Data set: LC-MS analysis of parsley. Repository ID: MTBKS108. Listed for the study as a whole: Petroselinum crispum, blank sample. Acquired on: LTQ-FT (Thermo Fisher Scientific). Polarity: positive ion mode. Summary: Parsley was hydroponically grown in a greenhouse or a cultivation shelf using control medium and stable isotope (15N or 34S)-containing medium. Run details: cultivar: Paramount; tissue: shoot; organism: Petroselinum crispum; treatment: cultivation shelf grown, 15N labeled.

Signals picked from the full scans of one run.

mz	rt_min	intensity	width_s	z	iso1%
419.1310	13.84	3.5e4	10	-	-
337.0893	13.86	1.2e5	6	-	-
683.1427	13.86	7.9e4	6	-	-
552.8715	13.86	7.5e4	13	-	-
624.2337	13.86	7.1e4	6	-	-
662.2130	13.86	5.3e4	7	-	-
502.6123	13.86	4.7e4	13	-	-
670.0979	13.89	1.0e5	6	-	-
299.1333	13.89	7.0e4	6	-	-
352.0581	13.89	4.7e4	6	-	-
739.2500	13.89	4.6e4	9	-	-
377.0476	13.89	4.3e4	9	-	-
336.0506	13.89	4.2e4	6	-	-
1348.9152	13.89	4.1e4	17	-	-
561.1969	13.92	1.1e5	14	-	-
339.0920	13.92	1.0e5	11	-	-
563.8326	13.92	9.0e4	12	-	-
614.3306	13.92	8.1e4	20	-	-
518.4643	13.92	6.9e4	12	2	58
483.0710	13.92	6.8e4	12	-	-
394.9242	13.92	6.5e4	12	-	-
460.7433	13.92	5.8e4	12	-	-
368.5971	13.92	5.4e4	12	-	-
481.7787	13.92	5.3e4	18	-	-
425.3028	13.92	5.0e4	12	-	-
560.7600	13.92	5.0e4	17	-	-
1353.9880	13.92	4.7e4	14	-	-
841.1282	13.92	4.6e4	12	-	-
518.0912	13.92	4.6e4	14	2	72
1343.8851	13.92	4.3e4	15	-	-
610.5700	13.92	4.0e4	12	-	-
385.1464	13.92	3.9e4	5	-	-
670.7154	13.92	3.7e4	14	-	-
955.2620	13.94	1.3e5	6	1	42
673.2227	13.94	1.2e5	14	-	-
750.2037	13.94	1.1e5	12	-	-
747.0914	13.94	1.0e5	12	-	-
959.6822	13.94	1.0e5	14	-	-
967.4156	13.94	1.0e5	15	-	-
519.2116	13.94	1.0e5	14	2	38
